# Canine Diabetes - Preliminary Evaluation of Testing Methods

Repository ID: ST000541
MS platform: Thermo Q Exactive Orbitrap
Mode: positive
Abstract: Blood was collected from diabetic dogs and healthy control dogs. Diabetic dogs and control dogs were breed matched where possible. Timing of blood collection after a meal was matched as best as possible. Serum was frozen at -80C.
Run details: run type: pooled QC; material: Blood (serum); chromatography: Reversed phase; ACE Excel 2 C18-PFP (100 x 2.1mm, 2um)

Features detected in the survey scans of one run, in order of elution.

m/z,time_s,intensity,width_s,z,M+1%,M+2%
178.034,717,1.4e5,2,-,-,-
157.122,717,1.4e5,4,-,-,-
242.211,717,1.0e5,13,-,-,-
91.504,717,6.6e5,5,-,-,-
169.158,718,2.2e5,3,1,12,-
89.008,718,2.8e5,2,-,-,-
82.537,719,2.0e5,37,-,-,-
92.522,719,1.8e5,1,-,-,-
91.008,719,1.3e5,17,-,-,-
82.022,719,3.3e5,1,-,-,-
92.503,719,1.1e5,4,-,-,-
102.007,720,2.0e5,2,-,-,-
73.532,720,1.3e5,2,-,-,-
84.064,720,3.4e5,3,-,-,-
83.517,721,1.3e5,5,-,-,-
82.022,721,3.8e5,5,-,-,-
90.977,721,1.2e5,148,-,-,-
172.169,721,9.3e4,2,-,-,-
70.012,721,3.9e5,3,-,-,-
92.503,721,9.8e4,1,-,-,-
99.014,723,1.6e5,13,-,-,-
97.076,723,2.8e5,62,1,4,-
84.064,723,4.1e5,9,-,-,-
296.255,723,2.0e5,2,-,-,-
102.062,723,2.0e5,18,-,-,-
79.018,724,1.0e5,10,-,-,-
89.008,724,3.4e5,7,-,-,-
102.006,724,2.0e5,6,-,-,-
92.503,724,9.8e4,2,-,-,-
185.153,725,3.0e5,4,1,14,-
83.517,725,1.3e5,1,-,-,-
502.292,725,1.1e5,3,1,28,-
209.189,725,1.3e5,3,1,10,-
197.189,725,9.3e4,3,-,-,-
91.504,726,7.1e5,8,-,-,-
181.085,726,1.4e5,2,-,-,-
219.138,726,1.2e5,2,1,22,-
70.012,726,3.8e5,8,-,-,-
82.022,726,3.0e5,1,-,-,-
156.042,726,1.1e5,58,-,-,-
230.247,727,6.9e5,2,1,16,-
262.143,727,3.5e5,2,1,18,-
89.008,727,3.2e5,1,-,-,-
82.022,727,3.5e5,3,-,-,-
83.517,727,1.4e5,3,-,-,-
73.532,727,1.2e5,9,-,-,-
276.193,727,1.6e5,2,-,-,-
254.211,727,1.1e5,2,-,-,-
92.503,727,1.1e5,3,-,-,-
328.211,727,1.1e5,2,1,25,-
89.008,727,3.5e5,1,-,-,-
83.517,730,1.4e5,1,-,-,-
216.096,730,2.5e5,2,2,24,-
333.166,730,1.9e5,2,1,22,-
153.127,731,2.0e5,3,-,-,-
171.138,731,6.3e5,3,1,12,-
84.064,731,3.4e5,4,-,-,-
89.008,731,3.6e5,5,-,-,-
186.221,731,2.8e5,3,1,14,-
209.153,731,2.7e5,3,1,16,-
70.012,731,3.7e5,4,-,-,-
290.268,731,1.5e5,2,1,23,-
92.503,731,1.1e5,4,-,-,-
227.200,732,1.6e5,2,-,-,-
83.517,732,1.1e5,3,-,-,-
309.169,732,1.4e5,3,1,23,-
89.008,733,3.9e5,7,-,-,-
92.522,733,1.8e5,37,-,-,-
92.503,733,1.1e5,1,-,-,-
73.532,733,1.2e5,5,-,-,-
111.055,733,9.4e4,7,-,-,-
82.022,733,3.3e5,9,-,-,-
91.008,733,1.5e5,11,-,-,-
102.006,733,2.0e5,18,-,-,-
92.503,733,1.3e5,2,-,-,-
88.076,734,2.5e5,112,-,-,-
70.012,735,3.3e5,2,-,-,-
84.064,735,2.9e5,1,-,-,-
113.963,735,9.5e4,127,-,-,-
104.107,735,1.6e5,64,-,-,-
73.532,735,9.7e4,2,-,-,-
373.294,735,9.2e4,2,1,29,-
376.201,736,2.0e5,4,1,32,-
84.064,736,3.1e5,2,-,-,-
540.410,737,3.3e5,5,-,-,-
70.012,737,3.3e5,2,-,-,-
83.517,737,1.4e5,8,-,-,-
73.532,737,9.7e4,4,-,-,-
541.413,738,9.7e4,5,-,-,-
70.012,739,3.1e5,2,-,-,-
92.503,739,1.2e5,3,-,-,-
373.294,740,1.7e5,2,1,23,-
235.642,740,1.1e5,2,-,-,-
413.287,740,2.5e5,2,1,27,-
391.305,740,1.9e5,2,1,29,-
183.174,740,2.0e5,7,1,18,-
502.292,740,1.9e5,4,1,39,-
129.127,741,6.5e5,2,1,10,-
84.064,741,3.7e5,5,-,-,-
82.022,741,2.9e5,5,-,-,-
189.606,741,9.8e4,2,2,42,-
89.008,741,3.6e5,3,-,-,-
111.116,741,1.7e5,3,-,-,-
70.012,741,3.2e5,9,-,-,-
92.503,741,1.1e5,1,-,-,-
327.007,742,2.5e5,2,1,11,89
185.153,742,1.8e5,10,-,-,-
73.532,742,9.4e4,2,-,-,-
99.014,743,1.6e5,19,-,-,-
92.503,743,1.2e5,4,-,-,-
79.018,743,9.4e4,24,-,-,-
177.054,744,6.8e5,2,1,10,-
223.096,744,5.7e5,2,1,14,-
149.023,744,1.8e5,2,-,-,-
359.239,744,9.7e4,3,-,-,-
172.051,744,8.9e4,2,-,-,-
163.133,745,1.1e5,3,-,-,-
82.022,745,2.7e5,2,-,-,-
272.258,746,2.1e5,2,1,17,-
73.532,746,9.9e4,6,-,-,-
84.064,746,3.3e5,3,-,-,-
92.503,746,1.2e5,1,-,-,-
84.064,746,3.5e5,2,-,-,-
191.143,747,1.2e5,2,-,-,-
89.008,747,3.6e5,2,-,-,-
544.339,747,3.1e5,7,-,-,-
213.148,747,1.4e5,3,-,-,-
288.289,747,1.5e5,3,1,23,-
91.008,748,1.6e5,19,-,-,-
82.022,749,2.9e5,19,-,-,-
110.988,749,1.4e5,4,-,-,-
102.061,749,1.6e5,42,-,-,-
70.012,749,2.9e5,2,-,-,-
92.503,749,1.3e5,3,-,-,-
70.012,750,2.8e5,10,-,-,-
200.201,750,1.1e5,5,-,-,-
83.517,750,9.7e4,2,-,-,-
311.185,750,1.4e5,3,1,30,-
84.064,751,3.5e5,3,-,-,-
89.008,751,4.4e5,5,-,-,-
73.532,751,1.0e5,2,-,-,-
211.169,752,9.4e4,13,-,-,-
278.208,752,4.0e5,13,-,-,-
393.285,752,1.6e5,2,1,19,-
520.339,752,1.7e5,7,1,36,-
84.064,753,3.5e5,2,-,-,-
83.517,753,9.9e4,5,-,-,-
256.226,753,4.1e5,13,-,-,-
189.606,753,9.9e4,3,-,-,-
199.169,754,7.8e5,2,1,12,-
102.006,754,1.6e5,4,1,9,-
111.116,754,4.4e5,2,1,10,-
89.008,754,4.3e5,3,-,-,-
84.064,754,3.9e5,8,-,-,-
217.179,754,2.0e5,2,1,14,-
502.292,754,1.3e5,4,-,-,-
193.122,754,1.7e5,3,1,14,-
73.532,755,9.7e4,2,-,-,-
92.503,755,1.6e5,2,-,-,-
89.008,756,4.2e5,3,-,-,-
598.452,757,1.4e5,5,1,42,-
311.126,759,1.2e5,3,-,-,-
89.008,760,4.7e5,2,-,-,-
70.012,760,2.5e5,1,-,-,-
290.208,760,3.6e5,2,1,16,-
217.104,760,1.4e5,2,-,-,-
268.226,760,2.7e5,2,1,18,-
288.289,760,1.2e5,3,-,-,-
299.257,761,1.6e5,2,1,22,-
99.014,762,1.9e5,17,-,-,-
219.195,762,1.9e5,3,-,-,-
236.221,762,1.2e5,3,-,-,-
110.990,762,1.8e5,38,-,-,-
73.532,762,9.5e4,18,-,-,-
89.008,763,4.8e5,3,-,-,-
70.012,763,3.0e5,4,-,-,-
70.991,763,1.2e5,30,-,-,-
97.514,763,2.3e5,96,-,-,-
522.354,763,9.7e4,8,-,-,-
88.509,763,9.8e4,10,-,-,-
70.012,764,2.6e5,3,-,-,-
92.503,764,1.6e5,6,-,-,-
89.008,765,4.3e5,3,-,-,-
83.517,765,1.1e5,14,-,-,-
110.989,765,1.8e5,3,-,-,-
225.148,765,1.1e5,2,-,-,-
82.022,765,2.3e5,4,-,-,-
141.071,765,9.7e4,14,-,-,-
433.162,765,9.6e4,2,-,-,-
437.193,766,3.0e5,2,-,-,-
99.014,766,1.6e5,3,-,-,-
432.237,766,1.1e5,2,1,29,-
228.612,766,1.0e5,2,-,-,-
197.153,766,1.9e5,6,-,-,-
84.064,766,4.1e5,13,-,-,-
415.211,766,1.3e5,3,1,35,-
281.247,766,2.3e5,2,1,22,-
219.137,766,1.5e5,2,2,29,-
228.124,766,1.1e5,3,2,29,-
438.196,766,9.1e4,3,-,-,-
